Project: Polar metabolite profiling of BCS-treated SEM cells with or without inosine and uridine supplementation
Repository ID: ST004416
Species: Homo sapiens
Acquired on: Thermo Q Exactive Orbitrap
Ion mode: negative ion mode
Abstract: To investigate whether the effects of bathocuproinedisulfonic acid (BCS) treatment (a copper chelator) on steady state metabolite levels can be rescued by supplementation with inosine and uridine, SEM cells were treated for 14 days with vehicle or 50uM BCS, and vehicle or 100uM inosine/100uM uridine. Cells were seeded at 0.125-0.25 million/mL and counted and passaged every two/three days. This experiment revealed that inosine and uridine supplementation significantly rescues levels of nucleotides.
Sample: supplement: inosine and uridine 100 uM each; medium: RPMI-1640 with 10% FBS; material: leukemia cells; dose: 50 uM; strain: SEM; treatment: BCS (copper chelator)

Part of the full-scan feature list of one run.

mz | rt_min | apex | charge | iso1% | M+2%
173.010 | 7.72 | 1.1e7 | 1 | 7 | 6
334.046 | 7.72 | 1.0e7 | - | - | -
337.058 | 7.72 | 9.8e6 | 1 | 12 | -
306.985 | 7.72 | 9.2e6 | 1 | 10 | 12
99.009 | 7.72 | 6.0e6 | - | - | -
309.063 | 7.72 | 5.2e6 | 1 | 10 | 54
257.981 | 7.72 | 4.5e6 | - | - | -
381.048 | 7.72 | 4.0e6 | - | - | -
197.809 | 7.72 | 3.7e6 | - | - | -
161.010 | 7.72 | 3.6e6 | 1 | 8 | -
380.064 | 7.72 | 3.2e6 | - | - | -
192.024 | 7.72 | 2.7e6 | - | - | -
195.812 | 7.72 | 2.7e6 | - | - | -
336.062 | 7.72 | 2.6e6 | - | - | -
162.840 | 7.72 | 2.5e6 | - | - | -
160.843 | 7.72 | 2.5e6 | - | - | -
351.037 | 7.72 | 2.2e6 | - | - | -
319.048 | 7.72 | 2.0e6 | 1 | 15 | 79
199.806 | 7.72 | 1.8e6 | - | - | -
152.990 | 7.72 | 1.6e6 | - | - | -
208.986 | 7.74 | 6.7e6 | 1 | 7 | 30
96.970 | 7.74 | 4.7e6 | - | - | -
338.077 | 7.74 | 3.0e6 | - | - | -
98.967 | 7.74 | 1.8e6 | - | - | -
339.074 | 7.76 | 1.1e7 | 1 | 12 | 28
365.053 | 7.76 | 6.6e6 | - | - | -
278.998 | 7.76 | 2.1e6 | - | - | -
339.057 | 7.80 | 3.4e6 | 1 | 13 | -
147.031 | 7.84 | 6.7e6 | - | - | -
349.058 | 7.84 | 4.4e6 | 1 | 16 | -
265.056 | 7.86 | 3.6e6 | 1 | 12 | -
168.013 | 7.86 | 2.4e6 | - | - | -
169.015 | 7.97 | 2.0e6 | 1 | 11 | -
435.078 | 7.99 | 2.5e6 | 1 | 22 | -
145.063 | 8.01 | 9.1e6 | 1 | 7 | -
347.043 | 8.01 | 2.7e6 | - | - | -
245.030 | 8.03 | 5.1e6 | - | - | -
249.025 | 8.03 | 2.9e6 | - | - | -
375.037 | 8.05 | 1.2e7 | 1 | 13 | 3
393.048 | 8.05 | 2.7e6 | 1 | 17 | -
124.009 | 8.11 | 2.6e7 | 1 | 4 | -
87.009 | 8.11 | 2.0e7 | - | - | -
119.036 | 8.11 | 2.5e6 | - | - | -
300.039 | 8.13 | 1.2e7 | 1 | 14 | -
129.021 | 8.13 | 1.1e7 | - | - | -
71.014 | 8.14 | 4.3e6 | - | - | -
101.025 | 8.14 | 3.7e6 | - | - | -
359.043 | 8.18 | 5.8e7 | 1 | 14 | 4
358.046 | 8.18 | 1.5e7 | - | - | -
391.033 | 8.18 | 3.6e6 | - | - | -
211.002 | 8.18 | 3.3e6 | - | - | -
175.005 | 8.18 | 2.7e6 | - | - | -
253.002 | 8.18 | 2.4e6 | - | - | -
174.018 | 8.20 | 1.5e7 | - | - | -
131.036 | 8.20 | 1.8e6 | - | - | -
212.999 | 8.20 | 1.7e6 | - | - | -
175.032 | 8.22 | 1.2e8 | - | - | -
177.030 | 8.22 | 5.6e7 | - | - | -
87.009 | 8.22 | 3.0e7 | - | - | -
175.036 | 8.22 | 2.0e7 | - | - | -
322.021 | 8.22 | 1.6e6 | - | - | -
86.001 | 8.24 | 3.4e6 | - | - | -
175.026 | 8.26 | 4.7e9 | - | - | -
115.005 | 8.26 | 1.1e8 | - | - | -
71.014 | 8.28 | 5.1e6 | - | - | -
373.039 | 8.30 | 1.1e7 | - | - | -
157.015 | 8.30 | 1.8e6 | - | - | -
176.029 | 8.32 | 3.2e8 | - | - | -
351.057 | 8.32 | 1.3e8 | 1 | 14 | 3
113.026 | 8.32 | 7.0e6 | - | - | -
112.989 | 8.34 | 5.4e6 | - | - | -
116.008 | 8.34 | 5.0e6 | - | - | -
127.005 | 8.35 | 1.2e7 | 1 | 6 | -
99.009 | 8.35 | 5.8e6 | - | - | -
86.000 | 8.35 | 3.2e6 | - | - | -
375.003 | 8.35 | 2.4e6 | - | - | -
175.010 | 8.37 | 8.9e6 | - | - | -
178.033 | 8.37 | 4.5e6 | - | - | -
169.993 | 8.39 | 2.8e6 | - | - | -
175.040 | 8.41 | 6.4e6 | - | - | -
174.997 | 8.41 | 2.6e6 | - | - | -
71.014 | 8.43 | 4.7e6 | - | - | -
175.053 | 8.43 | 2.1e6 | - | - | -
175.004 | 8.45 | 2.2e6 | - | - | -
83.014 | 8.47 | 1.7e6 | - | - | -
175.020 | 8.49 | 9.5e7 | 1 | 8 | -
534.122 | 8.51 | 1.5e7 | 1 | 18 | 6
358.091 | 8.51 | 1.9e6 | - | - | -
197.987 | 8.53 | 4.3e7 | 1 | 7 | 6
146.047 | 8.53 | 3.1e7 | 1 | 5 | -
213.982 | 8.53 | 7.4e6 | - | - | -
182.010 | 8.53 | 4.2e6 | - | - | -
111.010 | 8.53 | 4.0e6 | - | - | -
155.000 | 8.53 | 3.8e6 | - | - | -
129.021 | 8.55 | 1.2e7 | - | - | -
128.037 | 8.55 | 5.4e6 | - | - | -
406.008 | 8.56 | 5.9e6 | 1 | 17 | -
229.977 | 8.56 | 4.7e6 | - | - | -
321.046 | 8.56 | 1.9e6 | - | - | -
277.056 | 8.58 | 6.3e6 | - | - | -
96.970 | 8.58 | 2.2e6 | - | - | -
368.055 | 8.62 | 3.0e6 | - | - | -
138.021 | 8.62 | 2.7e6 | - | - | -
408.059 | 8.62 | 2.7e6 | - | - | -
182.059 | 8.62 | 1.8e6 | - | - | -
305.051 | 8.64 | 1.7e6 | - | - | -
129.021 | 8.66 | 1.4e7 | - | - | -
174.042 | 8.66 | 3.4e6 | - | - | -
174.966 | 8.68 | 1.7e6 | - | - | -
153.998 | 8.72 | 2.4e7 | - | - | -
503.054 | 8.74 | 3.6e7 | 1 | 19 | 8
304.061 | 8.74 | 1.8e7 | 1 | 10 | 5
506.058 | 8.74 | 8.0e6 | 1 | 17 | 10
307.065 | 8.74 | 3.5e6 | 1 | 10 | 6
171.008 | 8.79 | 1.7e7 | - | - | -
347.038 | 8.81 | 1.4e7 | 1 | 9 | -
375.037 | 8.87 | 1.9e7 | 1 | 14 | 4
435.078 | 8.87 | 9.3e6 | 1 | 18 | 4
374.041 | 8.87 | 5.2e6 | - | - | -
461.074 | 8.87 | 1.9e6 | 1 | 18 | -
75.009 | 8.89 | 6.8e6 | 1 | 3 | -
99.009 | 8.89 | 3.1e6 | - | - | -
367.052 | 8.97 | 1.7e7 | - | - | -
393.048 | 8.99 | 7.5e6 | 1 | 15 | -
392.052 | 8.99 | 2.0e6 | - | - | -
117.021 | 9.04 | 5.3e6 | - | - | -
426.022 | 9.06 | 3.8e6 | 1 | 11 | 3
101.025 | 9.06 | 2.6e6 | - | - | -
87.009 | 9.10 | 1.2e7 | - | - | -
111.010 | 9.10 | 6.2e6 | - | - | -
99.009 | 9.10 | 4.3e6 | - | - | -
302.533 | 9.10 | 2.0e6 | 2 | 32 | -
117.021 | 9.12 | 7.3e6 | - | - | -
606.074 | 9.14 | 8.6e6 | 1 | 23 | 5
339.057 | 9.14 | 5.8e6 | 1 | 13 | 4
385.062 | 9.16 | 1.3e7 | 1 | 15 | 3
83.014 | 9.16 | 1.8e6 | - | - | -
87.009 | 9.20 | 2.4e7 | - | - | -
71.014 | 9.22 | 1.8e6 | - | - | -
85.029 | 9.24 | 5.1e6 | - | - | -
99.009 | 9.26 | 1.0e7 | - | - | -
426.955 | 9.27 | 3.4e6 | 1 | 17 | -
391.032 | 9.29 | 2.4e7 | 1 | 14 | 3
111.010 | 9.29 | 1.6e7 | - | - | -
89.024 | 9.29 | 2.1e6 | - | - | -
191.021 | 9.31 | 1.3e8 | 1 | 7 | 2
147.031 | 9.31 | 1.1e8 | 1 | 5 | -
129.021 | 9.31 | 8.2e7 | 1 | 6 | 1
409.043 | 9.31 | 5.4e7 | 1 | 13 | 3
209.031 | 9.31 | 4.7e7 | 1 | 7 | 1
427.054 | 9.31 | 3.6e7 | 1 | 13 | 4
87.009 | 9.31 | 3.3e7 | 1 | 4 | -
401.057 | 9.31 | 2.0e7 | 1 | 13 | 4
408.047 | 9.31 | 1.4e7 | - | - | -
383.047 | 9.31 | 1.3e7 | - | - | -
165.041 | 9.31 | 1.2e7 | 1 | 5 | 1
99.009 | 9.31 | 1.0e7 | 1 | 4 | -
426.057 | 9.31 | 8.3e6 | - | - | -
101.025 | 9.31 | 7.7e6 | - | - | -
390.036 | 9.31 | 6.3e6 | - | - | -
341.073 | 9.31 | 3.7e6 | 1 | 13 | 4
83.014 | 9.31 | 3.2e6 | - | - | -
419.068 | 9.33 | 1.5e7 | 1 | 14 | 5
71.014 | 9.33 | 2.3e6 | - | - | -
85.029 | 9.37 | 6.2e6 | - | - | -
384.050 | 9.37 | 1.8e6 | - | - | -
277.943 | 9.39 | 1.0e7 | 1 | 7 | 9
127.005 | 9.39 | 2.5e6 | - | - | -
101.025 | 9.45 | 5.8e6 | - | - | -
105.020 | 9.45 | 3.9e6 | - | - | -
163.026 | 9.47 | 2.0e7 | 1 | 5 | 1
425.038 | 9.47 | 1.5e7 | 1 | 15 | -
407.027 | 9.47 | 1.4e7 | 1 | 13 | -
85.029 | 9.47 | 4.0e6 | - | - | -
424.041 | 9.47 | 3.7e6 | - | - | -
406.031 | 9.47 | 3.5e6 | - | - | -
207.015 | 9.49 | 1.9e7 | 1 | 7 | -
75.009 | 9.49 | 1.2e7 | 1 | 2 | -
94.981 | 9.62 | 3.7e6 | - | - | -
245.971 | 9.62 | 1.8e6 | 1 | 8 | -
127.005 | 9.74 | 1.9e6 | - | - | -
395.027 | 9.78 | 4.6e6 | 1 | 13 | 4
333.027 | 9.78 | 4.2e6 | 1 | 11 | 3
351.038 | 9.78 | 4.2e6 | 1 | 13 | -
133.016 | 9.80 | 4.4e7 | 1 | 5 | 1
105.020 | 9.80 | 7.9e6 | 1 | 3 | 1
115.005 | 9.80 | 4.9e6 | 1 | 6 | -
377.017 | 9.80 | 4.7e6 | 1 | 14 | 3
177.005 | 9.80 | 1.7e6 | - | - | -
363.001 | 9.80 | 1.7e6 | 1 | 13 | -
319.011 | 9.82 | 3.4e6 | 1 | 11 | 3
361.022 | 9.82 | 2.5e6 | 1 | 11 | 3
275.021 | 9.82 | 1.7e6 | 1 | 11 | -
317.032 | 9.82 | 1.6e6 | 1 | 11 | -
179.057 | 9.84 | 1.5e7 | 1 | 7 | 1
349.022 | 9.84 | 5.3e6 | 1 | 11 | 2
94.981 | 9.84 | 3.8e6 | - | - | -
168.992 | 9.87 | 1.9e6 | - | - | -
170.995 | 9.93 | 2.0e6 | 1 | 9 | -
136.034 | 9.93 | 1.9e6 | - | - | -
393.012 | 9.95 | 7.1e6 | 1 | 13 | 3
392.016 | 9.95 | 1.8e6 | - | - | -
135.031 | 10.05 | 3.1e8 | - | - | -
437.018 | 10.09 | 3.8e6 | - | - | -
423.022 | 10.13 | 2.3e8 | - | - | -
207.015 | 10.13 | 9.5e7 | 1 | 7 | 2
422.026 | 10.13 | 5.6e7 | - | - | -
425.026 | 10.13 | 8.0e6 | 1 | 11 | 2
135.031 | 10.15 | 4.1e8 | 1 | 5 | 1
565.048 | 10.15 | 5.8e6 | 1 | 19 | 5
415.037 | 10.15 | 3.6e6 | 1 | 16 | -
456.992 | 10.15 | 3.5e6 | 1 | 16 | -
75.009 | 10.15 | 3.1e6 | 1 | 4 | -
423.052 | 10.17 | 1.8e6 | - | - | -
424.026 | 10.20 | 3.1e7 | - | - | -
735.981 | 10.20 | 2.1e6 | 1 | 35 | 25
75.009 | 10.22 | 3.0e6 | - | - | -
505.988 | 10.24 | 1.3e7 | 1 | 11 | 3
378.036 | 10.26 | 2.1e6 | - | - | -
527.957 | 10.28 | 4.3e6 | 1 | 22 | 15
263.475 | 10.30 | 3.5e6 | 2 | 29 | -
380.064 | 10.30 | 2.0e6 | 1 | 13 | -
94.981 | 10.34 | 3.7e6 | - | - | -
379.032 | 10.36 | 8.3e6 | - | - | -
363.038 | 10.42 | 6.2e6 | - | - | -
136.034 | 10.48 | 7.3e6 | - | - | -
129.021 | 10.48 | 3.3e6 | - | - | -
94.981 | 10.50 | 3.7e6 | - | - | -
119.000 | 10.54 | 3.5e6 | - | - | -
335.006 | 10.61 | 5.4e6 | 1 | 10 | 3
119.000 | 10.63 | 5.8e6 | - | - | -
136.034 | 10.71 | 4.4e6 | - | - | -
94.981 | 10.71 | 4.0e6 | - | - | -
94.981 | 10.77 | 4.0e6 | - | - | -
335.043 | 10.83 | 3.8e6 | 1 | 13 | -
88.988 | 10.89 | 8.0e6 | - | - | -
129.021 | 10.89 | 2.7e6 | - | - | -
425.038 | 10.91 | 9.8e6 | 1 | 15 | 2
424.041 | 10.91 | 2.6e6 | - | - | -
267.036 | 10.93 | 2.6e6 | 1 | 9 | 3
88.988 | 10.95 | 2.5e7 | - | - | -
165.041 | 10.95 | 1.4e7 | 1 | 6 | 1
209.031 | 10.95 | 8.2e6 | 1 | 6 | 2
175.026 | 11.01 | 5.3e7 | 1 | 7 | 1
273.006 | 11.01 | 3.4e6 | - | - | -
304.996 | 11.03 | 6.1e6 | 1 | 9 | 2
307.011 | 11.05 | 5.3e6 | 1 | 9 | 2
88.988 | 11.07 | 4.7e7 | 1 | 2 | 1
220.940 | 11.09 | 6.8e6 | 1 | 4 | 4
298.917 | 11.09 | 2.7e6 | - | - | -
148.956 | 11.09 | 1.9e6 | - | - | -
96.960 | 11.22 | 2.7e6 | - | - | -
205.000 | 11.26 | 2.9e6 | 1 | 7 | -
409.043 | 11.28 | 4.9e6 | 1 | 13 | 4
96.960 | 11.34 | 3.1e6 | - | - | -
129.021 | 11.34 | 2.5e6 | - | - | -
391.033 | 11.36 | 3.7e6 | 1 | 14 | -
191.021 | 11.44 | 1.3e7 | 1 | 7 | 1
482.961 | 11.44 | 5.3e6 | 1 | 12 | 3
129.021 | 11.44 | 2.7e6 | - | - | -
504.930 | 11.44 | 2.0e6 | 1 | 23 | 16
154.016 | 11.46 | 4.4e6 | 1 | 7 | -
96.960 | 11.58 | 2.6e6 | - | - | -
124.000 | 11.70 | 1.7e6 | - | - | -
363.038 | 11.74 | 6.6e6 | - | - | -
362.041 | 11.74 | 1.6e6 | - | - | -
94.981 | 11.76 | 3.7e6 | - | - | -
173.010 | 11.76 | 2.5e6 | - | - | -
381.048 | 11.78 | 1.3e7 | 1 | 13 | 3
124.000 | 11.78 | 5.0e6 | - | - | -
380.052 | 11.78 | 3.3e6 | - | - | -
106.997 | 11.88 | 5.7e6 | - | - | -
197.995 | 11.88 | 2.5e6 | - | - | -
124.000 | 11.92 | 1.4e7 | 1 | 7 | 4
173.010 | 11.92 | 7.3e6 | 1 | 8 | -
129.021 | 11.92 | 7.2e6 | 1 | 5 | -
110.992 | 11.92 | 2.2e6 | - | - | -
197.987 | 11.94 | 4.5e8 | 1 | 8 | 5
152.990 | 11.94 | 6.9e6 | 1 | 7 | 8
151.995 | 11.94 | 2.3e6 | - | - | -
198.987 | 11.94 | 2.1e6 | - | - | -
153.998 | 11.96 | 9.1e7 | 1 | 7 | 5
106.997 | 11.96 | 6.8e6 | 1 | 9 | 7
122.992 | 11.96 | 2.9e6 | - | - | -
108.005 | 11.96 | 2.2e6 | 1 | 8 | 7
197.997 | 12.00 | 3.2e6 | 1 | 8 | 105
106.997 | 12.19 | 1.7e6 | - | - | -
94.981 | 12.23 | 3.7e6 | - | - | -
116.984 | 12.29 | 8.3e6 | 1 | 3 | -
337.041 | 12.31 | 4.8e6 | 1 | 12 | -
129.021 | 12.37 | 2.2e6 | - | - | -
198.005 | 12.55 | 2.3e6 | - | - | -
189.005 | 12.57 | 8.5e6 | 1 | 7 | 2
129.021 | 12.65 | 1.8e6 | - | - | -
347.026 | 12.71 | 1.3e7 | 1 | 14 | 3
129.021 | 12.81 | 1.7e6 | - | - | -
127.005 | 12.93 | 5.3e6 | 1 | 6 | 1
337.041 | 13.03 | 4.5e6 | 1 | 13 | 3
320.062 | 13.13 | 6.2e6 | 1 | 12 | -
302.052 | 13.13 | 2.8e6 | 1 | 12 | 2
94.981 | 13.24 | 3.6e6 | - | - | -
289.020 | 13.34 | 2.5e6 | 1 | 12 | -
347.026 | 13.78 | 5.7e6 | 1 | 14 | -
173.105 | 13.96 | 2.5e6 | - | - | -
175.026 | 14.00 | 4.5e7 | - | - | -
145.016 | 14.00 | 1.9e6 | - | - | -
176.029 | 14.06 | 3.1e6 | - | - | -
94.981 | 14.24 | 3.4e6 | - | - | -
94.981 | 14.72 | 3.5e6 | - | - | -
410.960 | 15.15 | 2.3e7 | 1 | 17 | 9
94.981 | 15.15 | 3.7e6 | - | - | -
94.981 | 15.35 | 3.7e6 | - | - | -
94.981 | 15.73 | 3.5e6 | - | - | -
94.981 | 16.52 | 3.3e6 | - | - | -
